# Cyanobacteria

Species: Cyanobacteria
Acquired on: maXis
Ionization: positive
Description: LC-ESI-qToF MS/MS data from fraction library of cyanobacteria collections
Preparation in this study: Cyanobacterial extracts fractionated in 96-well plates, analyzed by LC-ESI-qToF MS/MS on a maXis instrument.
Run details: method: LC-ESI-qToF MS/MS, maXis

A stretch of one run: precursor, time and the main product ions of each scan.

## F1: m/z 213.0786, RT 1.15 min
146.0063  999
135.0515  235
137.0003  219
116.0018  147
106.9974  145
97.9971  73
159.9755  73
138.0585  66
125.0088  64
176.9222  64
191.0188  64
137.9975  63
169.1539  59
180.9092  57
176.0056  54
137.0563  53
126.0075  52
138.1006  52

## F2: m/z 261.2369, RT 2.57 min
181.9604  999
178.9433  986
186.0686  817
180.9493  674
259.1146  649
208.8590  636
220.9578  636
236.1014  636
176.0372  623
184.0261  623
241.0188  623
195.0696  597
142.1239  584
181.0827  571
181.9926  571
236.9828  571
246.9490  571
116.0046  545

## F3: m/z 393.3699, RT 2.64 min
313.9126  999
150.0306  902
212.9159  886
301.9192  870
223.1697  822
263.9355  822
250.9707  805
306.1347  805
238.8580  773
342.9160  757
191.0688  741
256.0238  741
256.9161  741
354.0107  725
183.9763  692
315.1654  692
326.8838  692
205.0232  677

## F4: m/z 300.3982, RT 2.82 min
140.1397  999
105.0707  732
283.2042  661
189.0774  535
175.1329  496
217.0679  488
263.2736  488
229.9869  480
145.1047  472
153.0535  441
243.1087  441
284.2015  441
246.0400  433
239.2459  425
264.2334  425
236.8268  417
259.0354  417
298.2177  417

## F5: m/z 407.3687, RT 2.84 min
233.1125  999
405.1848  577
375.1804  476
405.2220  360
389.1909  332
390.1960  237
344.1607  207
317.1698  202
389.2303  202
295.1882  189
291.1599  183
205.0816  179
277.1426  159
273.1446  149
127.0041  138
263.1372  127
246.0909  125
310.2086  125

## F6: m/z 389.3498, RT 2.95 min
359.1769  999
375.2149  970
373.2325  803
387.1709  793
373.1976  774
206.1079  646
360.1897  637
283.2366  617
153.0956  568
233.0786  568
268.1652  568
297.1812  548
243.2641  539
273.1443  539
292.1533  539
342.1030  529
358.1846  529
291.1474  519

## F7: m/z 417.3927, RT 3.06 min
357.2039  999
385.2012  588
386.1987  472
415.2090  361
358.2047  306
325.1779  300
355.1871  277
207.0965  233
327.1932  233
197.0480  230
301.2170  227
337.1760  216
403.2070  216
341.2150  198
233.1141  195
377.2322  186
387.2118  186
415.1748  183

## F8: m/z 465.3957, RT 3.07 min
412.2820  999
430.2932  579
337.2498  395
431.2001  391
413.2791  364
448.3021  360
431.2923  347
447.2054  255
156.0647  217
399.1754  215
391.2402  202
309.1429  180
319.2376  180
391.1611  173
231.0965  167
327.1518  165
335.1516  158
415.1721  156

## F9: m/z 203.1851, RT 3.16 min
162.9702  999
180.9844  908
170.0647  656
111.9835  626
171.0392  585
140.0422  565
174.0577  565
119.0857  545
130.0475  545
146.0655  545
165.9253  535
121.0656  505
194.1821  505
178.9889  484
122.0550  474
130.9590  474
139.0596  474
161.0936  474

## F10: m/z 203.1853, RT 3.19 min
162.9712  999
180.9847  273
188.9794  258
192.0583  243
173.0540  228
126.0441  224
170.9376  224
162.9958  202
191.0971  202
103.0130  198
135.0297  198
141.0683  198
143.0582  198
144.0921  198
147.1148  198
194.0794  198
172.0059  195
141.0258  191

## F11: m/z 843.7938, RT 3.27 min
433.2184  999
434.2198  373
401.1927  218
435.2289  114
341.1754  114
383.1732  114
329.1693  62
342.1799  62
373.1657  60
449.1954  57
475.2294  56
273.1057  56
323.1572  56
373.1945  55
402.1959  51
459.2464  49
431.2361  47
476.2334  46

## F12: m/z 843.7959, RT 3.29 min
433.2184  999
434.2195  270
401.1926  220
341.1707  104
402.1963  96
373.1969  62
431.2030  44
435.2288  43
241.1165  33
371.1779  31
432.2123  31
399.2105  30
357.2065  29
342.1769  29
437.1912  26
449.2098  25
269.1496  25
437.2862  24

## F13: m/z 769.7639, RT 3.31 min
433.2195  999
359.2159  407
375.2054  330
401.1904  307
417.2202  262
373.1930  222
415.2065  204
421.2186  204
339.1911  187
357.2021  183
434.2177  168
419.2354  149
376.2123  141
360.2259  119
403.2193  115
407.2409  109
355.1878  106
405.1942  102

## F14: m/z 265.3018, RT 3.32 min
183.1149  999
223.1453  676
187.1180  647
209.1321  604
155.0827  466
159.0538  445
180.0935  357
181.0979  353
168.0868  344
207.1171  340
179.0803  332
231.1381  298
151.0717  294
167.0828  269
159.1172  260
187.0900  260
178.0851  243
236.1658  243

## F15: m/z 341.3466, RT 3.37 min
283.2081  999
339.1814  737
276.1478  532
163.1145  516
150.0501  483
185.1331  450
327.2185  450
141.0914  426
215.1575  426
262.1508  417
175.1063  401
217.1175  401
218.0744  401
186.1309  393
136.9249  385
145.0566  385
147.1153  385
248.1573  385

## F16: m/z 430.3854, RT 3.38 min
401.1911  999
373.1961  567
289.0962  455
269.1502  432
301.1469  429
287.1590  413
339.1852  357
355.1844  357
341.1714  314
329.1763  301
243.1373  242
155.0786  233
326.2222  233
399.2105  233
241.1181  226
266.1989  226
357.2115  223
369.1659  220

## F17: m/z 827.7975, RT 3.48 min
491.2249  999
359.2175  295
492.2288  236
493.2275  144
337.1779  131
457.2183  130
415.2073  125
489.2037  102
495.1983  83
339.1823  82
303.1219  73
341.3939  67
399.1708  67
360.2184  63
491.1664  60
416.2161  57
431.1951  53
748.3335  52

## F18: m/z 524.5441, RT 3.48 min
356.2103  999
356.7105  381
357.2144  137
347.2020  122
338.1967  114
329.1946  49
347.7082  48
521.2751  48
357.7076  45
365.2099  45
338.6982  44
188.1005  41
324.1534  41
331.1553  37
353.7130  37
458.1607  37
329.6940  36
375.7014  36

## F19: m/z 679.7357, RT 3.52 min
359.2177  999
343.2218  375
360.2219  370
341.2100  321
357.2028  281
344.2279  170
355.1948  147
342.2128  146
361.2292  135
533.4777  106
216.0560  94
305.8683  88
193.8058  87
371.0910  83
334.7206  82
253.9061  80
306.1119  80
338.1733  78

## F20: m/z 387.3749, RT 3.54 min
341.2111  999
357.2284  679
346.2607  631
216.0562  602
269.0860  592
353.2193  582
307.0459  572
344.2308  553
325.1036  524
199.1443  504
385.2025  504
248.9747  485
287.1558  485
160.0480  475
316.1500  466
251.9506  456
175.0712  446
357.1644  446

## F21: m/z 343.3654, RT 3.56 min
341.2061  999
277.2115  164
175.1166  138
164.9457  131
109.0994  127
264.1502  120
304.2693  116
231.1452  107
247.0721  107
163.9811  103
184.8045  103
201.1342  101
253.1265  101
107.0803  98
127.0701  98
180.0743  98
240.2298  98
285.1828  98

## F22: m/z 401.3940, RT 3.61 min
399.2108  999
341.2068  561
342.2120  176
339.1923  114
357.1973  109
337.1981  107
106.9262  103
384.2155  103
257.1287  98
360.2176  97
294.2603  95
229.2047  92
264.0119  92
324.0500  92
325.6711  92
359.1856  92
330.2005  90
330.7178  90

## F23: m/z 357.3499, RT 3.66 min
339.1873  999
325.1762  968
299.1592  793
355.1842  640
342.2153  578
270.1553  504
341.2080  500
299.1995  473
220.9367  377
317.2106  377
300.1678  346
329.2076  346
340.1964  337
230.1215  302
321.6832  285
327.1928  285
285.1892  258
293.1760  258

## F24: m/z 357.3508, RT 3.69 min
325.1761  999
326.1780  852
299.2014  781
339.1920  776
179.0625  568
270.1568  563
355.1920  497
291.1908  388
299.1618  350
329.2069  336
342.2109  327
238.7524  294
301.0749  294
340.1896  294
217.1459  284
236.7550  284
131.0854  279
285.1450  275

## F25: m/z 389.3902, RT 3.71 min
387.2122  999
371.2153  338
311.1467  330
372.2247  186
165.0534  113
373.2248  105
271.1630  104
358.2040  100
233.1207  98
331.1872  93
259.1267  87
164.0758  85
193.0838  77
273.1456  77
351.2266  75
183.1197  73
111.1187  71
143.0845  71

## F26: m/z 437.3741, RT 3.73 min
357.2023  999
359.2174  623
401.2305  612
281.1860  593
288.1631  496
435.2210  412
315.1925  382
299.2540  369
373.9022  363
239.0625  345
187.1301  327
275.1780  327
310.8965  327
333.2115  327
67.0056  321
178.1278  321
286.1920  321
417.2777  321

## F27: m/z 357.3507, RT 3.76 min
325.1745  999
270.1559  895
319.2215  652
211.1301  616
327.1942  559
279.1991  539
303.0490  533
355.1853  507
339.1932  492
171.1102  461
201.1216  455
288.9245  440
291.1926  440
337.1825  419
337.2347  414
199.1301  378
243.1396  362
306.8575  357

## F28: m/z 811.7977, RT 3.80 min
417.2239  999
437.1930  791
283.1604  173
339.1898  162
357.2090  157
415.2094  144
419.2238  137
235.1315  114
418.2223  102
211.1124  98
239.1783  98
322.8362  96
434.2214  96
366.8979  94
403.2045  94
432.2334  93
175.0684  87
195.1378  87

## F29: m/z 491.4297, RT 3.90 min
415.2076  999
416.2105  347
356.1842  115
234.9291  98
417.2579  85
219.1017  83
458.2248  79
347.0182  78
296.1148  74
215.1405  72
301.1385  72
339.1915  72
392.3804  72
133.0993  71
107.0861  69
377.9050  68
411.0921  68
253.1003  67

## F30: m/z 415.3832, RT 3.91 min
355.1855  999
339.1920  939
357.2018  743
383.1805  497
356.1902  420
337.1727  349
244.1059  347
398.2004  337
338.1840  294
340.1965  293
397.1968  238
341.1995  172
160.0481  168
358.2029  164
269.1516  155
315.1920  144
333.2009  124
310.1879  121

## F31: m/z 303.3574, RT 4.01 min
285.1447  999
285.2212  381
163.1092  314
283.2015  307
159.1168  304
191.1360  286
301.2143  283
227.1749  280
173.1320  272
246.0908  248
143.0815  238
157.1007  217
206.0943  196
223.9415  196
255.1756  196
149.1338  192
234.1131  189
133.0974  185

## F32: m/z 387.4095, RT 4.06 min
283.1676  999
325.2089  916
327.2293  791
371.2128  758
385.2379  741
239.9126  591
317.1202  566
188.0242  500
257.1039  483
268.0490  450
179.0693  425
227.1365  425
307.1575  408
255.1635  400
130.0552  391
344.2288  391
328.2397  375
326.2060  358

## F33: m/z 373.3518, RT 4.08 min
283.1633  999
355.1865  746
356.1916  280
339.1880  268
297.1751  222
217.0837  199
239.1393  172
219.0966  166
315.1985  158
341.2044  158
151.0303  152
213.1264  150
371.2108  150
245.1552  141
341.1702  137
177.0846  133
262.0717  133
231.1014  125

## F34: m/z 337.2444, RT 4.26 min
301.2089  999
163.1077  601
335.2157  539
241.1922  484
139.0740  469
168.0957  445
197.1602  422
147.1210  414
271.2029  414
274.0261  414
275.1340  414
191.1423  406
205.1664  406
299.0842  406
299.1798  406
285.0643  398
335.1573  398
203.1847  390

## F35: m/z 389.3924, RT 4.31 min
387.2509  999
271.1642  575
341.2083  427
327.2237  270
279.1540  192
325.1760  181
315.1873  174
331.1839  171
357.1958  157
345.1649  152
317.2564  148
287.1305  124
193.0769  122
271.2069  122
362.1812  122
322.1842  120
328.2292  120
215.9262  117

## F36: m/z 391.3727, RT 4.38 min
261.1443  999
345.1678  651
389.2223  639
235.1297  538
357.1996  399
161.0594  384
233.1501  380
373.1963  325
291.1533  318
271.1674  310
133.0257  302
262.1507  302
277.1353  302
276.1646  279
305.1604  225
375.2155  225
304.1628  221
195.1143  217

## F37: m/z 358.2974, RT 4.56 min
186.0301  999
244.0757  497
339.1922  482
243.0684  294
325.1757  274
221.1113  198
260.0701  193
187.0356  185
270.1536  170
269.9441  157
189.1136  150
213.1230  139
229.1266  139
288.9193  139
174.8862  134
277.1347  134
309.9420  134
296.9615  132

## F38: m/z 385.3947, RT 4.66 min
325.2135  999
383.2186  747
323.1968  386
327.2260  373
326.2149  252
383.3058  219
187.0945  213
287.1080  206
357.2125  193
305.1166  183
350.7658  183
170.1015  177
305.7252  177
159.1126  170
186.1485  170
300.1665  170
189.1222  167
294.1126  167

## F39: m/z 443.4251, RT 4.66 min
383.2167  999
323.1970  363
384.2206  339
324.2007  101
329.6934  78
381.2060  78
403.2359  73
92.0583  70
423.0362  69
342.8839  68
186.9366  66
343.2266  66
203.1398  64
299.2020  62
135.0790  61
207.7746  61
260.9067  60
355.1958  60

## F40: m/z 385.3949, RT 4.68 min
383.2183  999
323.1955  718
325.2075  654
107.0863  527
224.1142  518
147.1176  481
111.0785  472
324.1977  463
155.0649  445
296.1670  445
123.0778  436
159.1120  427
189.2124  427
215.0448  409
305.9234  409
338.1324  409
158.1101  400
226.0008  400

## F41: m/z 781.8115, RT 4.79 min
403.2450  999
401.2288  604
404.2482  504
385.2309  502
419.2382  341
402.2327  325
386.2389  198
299.2332  132
343.2189  125
325.2089  118
305.7149  112
357.1977  109
275.1569  104
305.1813  98
406.2446  97
329.1736  95
696.4218  93
189.8372  90

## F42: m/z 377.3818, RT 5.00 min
235.1298  999
299.1971  429
375.2152  387
227.1436  241
360.2187  210
331.1832  191
354.4338  174
107.0864  160
321.2170  149
48.9646  147
185.0682  147
359.1659  147
178.1288  144
271.0985  144
359.2127  144
285.2166  136
308.9331  136
329.1721  136

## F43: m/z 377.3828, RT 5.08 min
235.1288  999
375.2118  525
331.1861  515
236.1326  199
237.1362  151
299.2024  131
359.2200  129
332.1949  124
360.2226  114
306.1831  113
288.1675  111
264.1712  108
159.1143  91
314.0179  91
361.2238  88
197.1396  85
309.2023  85
266.2289  83

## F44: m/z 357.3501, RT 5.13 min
325.1758  999
299.2004  231
285.1435  191
355.1917  152
339.1893  146
326.1796  142
181.0875  137
257.1512  134
214.0924  122
288.9190  121
220.9293  115
340.1992  97
328.1070  95
187.0925  94
343.1986  92
292.0053  89
187.1198  88
154.0637  86

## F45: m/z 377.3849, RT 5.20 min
290.1826  999
331.1866  742
360.2251  599
359.2157  494
235.1304  409
273.1829  331
275.1591  313
375.2086  311
123.0395  273
180.1123  268
291.1870  237
110.0300  194
332.1920  190
208.1388  185
203.1024  181
262.1491  181
307.1908  179
193.1205  177

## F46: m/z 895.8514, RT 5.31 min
459.2336  999
460.2367  231
339.1901  141
399.2131  121
713.3981  89
400.2117  85
322.1871  84
197.1363  79
228.1409  70
199.1502  69
893.4340  69
297.1772  68
321.1799  68
461.2545  68
492.8863  68
187.1469  66
323.1969  66
235.1451  65

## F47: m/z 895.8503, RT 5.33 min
459.2343  999
339.1898  245
321.1806  159
460.2368  154
337.1718  123
381.2003  120
307.1719  118
345.1734  98
399.2158  95
178.0937  86
322.1914  82
398.8660  82
400.2158  82
259.1269  80
299.1954  79
825.7612  74
171.1106  73
678.7881  73

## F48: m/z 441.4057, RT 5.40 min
381.2012  999
323.1960  498
383.2174  352
382.2075  328
384.2180  315
439.2143  305
321.1864  222
324.1900  210
199.1475  179
371.1555  145
383.9077  118
197.0975  110
383.0310  108
199.1110  106
162.0990  104
341.0525  104
134.1022  102
144.9746  102

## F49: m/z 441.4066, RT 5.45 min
439.2102  999
381.2006  374
383.2168  259
382.2091  234
371.1663  217
321.1800  198
341.2026  191
323.1989  179
401.2288  166
439.2864  134
399.2066  132
206.2116  113
135.1716  110
242.9732  108
328.9101  96
373.1136  96
226.1686  91
305.9063  91

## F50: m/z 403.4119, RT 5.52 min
299.1954  999
303.1933  989
401.2301  645
343.2242  452
341.2069  432
385.2401  272
325.2100  262
283.2004  259
245.1507  232
225.1674  229
265.1932  223
300.1963  193
344.2273  187
272.1629  177
283.2744  177
360.2093  177
303.1565  174
304.1913  174

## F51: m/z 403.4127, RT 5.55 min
299.1971  999
303.1929  844
343.2259  632
401.2307  488
327.2298  339
386.2355  244
304.1988  225
300.1982  221
326.2151  166
301.2104  153
344.2231  151
325.2224  132
357.2197  123
284.0551  115
305.1997  115
247.1694  114
345.1857  114
181.1147  110

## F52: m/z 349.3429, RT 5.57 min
279.1518  999
347.1850  643
232.0234  521
306.0038  469
273.1828  460
121.0992  452
119.0844  443
282.9038  434
302.2180  434
273.1483  426
309.9322  417
186.9177  408
246.0848  408
280.1747  408
314.1008  408
230.9668  400
238.0482  391
287.1722  391

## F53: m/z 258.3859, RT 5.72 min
256.2972  999
173.1019  491
189.1634  422
215.1443  376
256.2660  358
244.1285  341
215.0387  335
127.8925  312
163.1428  300
212.0791  300
128.1063  295
150.1052  295
121.1014  289
232.9215  277
185.1266  271
236.9474  271
196.0588  266
210.1507  266

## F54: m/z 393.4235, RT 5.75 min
375.8131  999
345.2097  950
289.1688  900
260.0689  835
187.1438  786
264.1570  786
109.0932  770
137.1314  753
247.1381  688
273.1716  688
327.1913  688
267.1667  639
298.9719  639
297.1889  622
293.1735  606
264.8852  590
281.1950  573
310.1743  573

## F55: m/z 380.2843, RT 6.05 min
288.0433  999
172.1342  858
159.1160  746
259.9791  746
243.9016  703
350.3162  703
341.2331  689
272.2121  675
301.2093  675
315.2380  675
201.0974  661
158.9618  647
198.1174  647
257.1474  647
359.0250  647
144.1004  633
293.2062  633
239.1394  619

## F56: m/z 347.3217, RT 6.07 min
262.1161  999
285.2187  568
345.2016  458
247.0884  313
247.1349  259
314.0979  244
188.0154  202
185.1398  194
227.8505  194
302.9973  194
268.2172  187
160.1154  183
232.1234  183
300.2189  183
164.1209  179
199.1494  179
316.1694  179
329.2449  179

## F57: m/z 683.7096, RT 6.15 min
343.1612  999
335.1178  755
214.1194  627
419.1260  627
360.2096  616
589.3124  616
301.1400  604
145.0118  581
334.1568  569
403.2460  546
219.0964  534
595.2543  523
543.7266  511
315.1212  500
288.9218  476
344.1386  476
410.1297  476
226.9561  465

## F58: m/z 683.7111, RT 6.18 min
301.1364  999
303.1448  786
346.2087  746
335.1111  719
637.9535  719
321.1831  706
679.5202  680
349.2402  653
132.0841  626
345.2098  626
367.1003  626
610.7826  599
332.2607  586
245.1429  546
301.2089  546
338.1808  546
424.1802  546
666.8816  546

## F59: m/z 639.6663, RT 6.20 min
301.1365  999
635.4530  771
335.1220  653
226.9436  554
302.1870  554
275.0260  544
463.6936  534
361.1908  524
455.2739  514
303.1494  504
359.1226  504
478.6725  504
302.1397  485
365.2141  475
598.3505  475
200.1022  455
233.1611  455
366.2696  455

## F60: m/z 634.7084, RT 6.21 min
301.1350  999
357.2055  481
357.1287  469
617.4202  457
495.2923  341
156.1392  329
354.9529  329
437.8037  305
247.2128  299
361.1995  299
398.8615  299
253.9185  292
261.0932  292
197.1325  286
362.9261  286
246.9406  280
128.9538  274
158.9641  274

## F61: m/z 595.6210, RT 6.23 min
317.1140  999
301.1381  877
176.0227  611
560.9606  611
257.0809  599
412.9660  588
321.8799  577
317.2124  544
453.2652  533
261.1069  522
262.9139  511
200.1001  500
277.0336  500
469.2298  500
249.1760  488
262.1014  477
186.0809  466
201.0441  466

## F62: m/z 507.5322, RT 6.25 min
432.1911  999
341.2305  934
301.1451  903
371.1817  870
350.8916  838
155.1075  805
505.2449  805
247.9719  790
289.1297  790
156.0730  774
301.1738  774
401.1602  774
443.8977  774
223.0621  741
256.2527  741
342.2384  725
403.1315  725
323.0420  693

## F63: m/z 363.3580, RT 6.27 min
361.2368  999
263.1921  867
226.9453  624
265.1447  580
223.1454  566
266.1400  558
235.2088  536
361.2016  529
147.0806  463
149.0273  404
360.2266  389
279.1747  382
297.2042  375
143.0805  360
286.1532  353
263.1164  345
279.0438  345
304.0595  345

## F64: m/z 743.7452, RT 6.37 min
383.2184  999
323.1964  565
384.2212  256
324.2030  112
341.2053  90
325.2133  61
385.2331  50
386.2387  42
382.2645  39
379.1873  36
380.1282  34
621.2767  32
203.1438  29
341.1169  27
588.7946  26
226.9486  26
526.8440  26
215.1017  25

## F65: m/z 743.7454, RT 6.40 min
383.2202  999
323.1974  872
384.2224  333
324.2014  209
226.9500  61
341.2089  57
325.2055  53
387.1972  43
387.2396  39
401.2203  37
424.8927  35
231.8916  34
383.3015  33
192.2116  33
391.0663  31
207.0967  30
113.8727  30
346.9671  30

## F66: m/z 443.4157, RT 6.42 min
323.1997  999
346.2079  579
315.1785  427
102.0066  400
328.2856  365
289.1880  358
185.0951  351
383.2135  351
363.2614  338
400.2809  338
286.2246  331
320.0171  331
77.9513  324
287.1124  317
331.2268  310
339.1394  310
235.1179  303
239.1741  303

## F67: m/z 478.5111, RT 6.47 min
434.2599  999
435.2607  398
162.1242  386
441.2223  327
307.0337  315
309.1783  291
324.1734  291
413.9669  285
432.8495  285
388.6732  279
182.0832  273
325.1594  273
402.0857  273
419.2182  256
210.9023  250
412.0864  250
177.2212  238
269.1983  238

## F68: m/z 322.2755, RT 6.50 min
180.0677  999
171.0633  650
189.0739  506
283.1220  486
320.2269  458
105.0682  421
284.1334  205
275.1728  195
150.0444  181
181.0684  181
189.0409  168
193.1615  164
188.1309  157
299.1112  154
149.0564  151
172.0671  133
229.1389  133
252.1664  127

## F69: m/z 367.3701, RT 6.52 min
359.1283  999
323.6645  867
365.2237  770
167.0740  734
171.0584  698
158.1256  686
104.0868  650
365.2840  650
173.0551  626
291.1090  626
291.1531  602
123.0779  578
133.1045  578
282.9208  578
323.1421  578
180.0621  566
217.0846  553
289.2194  553

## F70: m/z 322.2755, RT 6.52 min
180.0676  999
189.0702  344
171.0652  339
105.0704  182
320.2057  138
303.1753  133
283.1211  102
245.9268  94
305.1500  89
124.9882  85
132.0368  85
190.0737  85
284.1236  85
187.2367  84
238.0554  77
287.1469  77
192.0898  75
261.1879  75

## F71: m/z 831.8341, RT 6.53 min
427.2431  999
367.2233  655
428.2478  188
267.2081  138
368.2301  136
429.2422  100
226.9508  66
243.2104  64
285.2209  61
367.1252  52
762.8953  51
274.2295  50
425.1625  48
147.0806  47
173.1311  47
242.9155  47
660.8048  47
737.7363  47

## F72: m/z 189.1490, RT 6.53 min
180.0666  999
171.0609  189
187.1115  110
153.0697  88
170.1124  74
175.0845  70
165.0662  68
151.1187  66
147.0589  60
178.1892  58
123.9647  55
166.0929  55
131.0486  54
155.0926  53
180.1095  53
181.0561  53
118.9801  50
186.9564  47

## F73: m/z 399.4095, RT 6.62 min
339.2281  999
119.0863  469
367.2278  447
341.1050  424
357.1451  424
159.1153  386
173.1230  363
358.0767  348
251.0550  326
178.9868  318
341.2217  310
217.1518  303
251.0834  303
389.0765  303
207.1505  295
340.2273  295
397.2072  295
269.0312  288

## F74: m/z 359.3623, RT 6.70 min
321.1776  999
357.2068  876
220.9371  848
246.8825  835
85.9982  753
195.1326  753
218.0677  698
339.1822  698
303.0643  671
329.1828  671
229.1568  657
303.1163  629
341.3037  629
204.1544  616
221.9341  616
226.9458  616
341.1420  616
258.1577  602
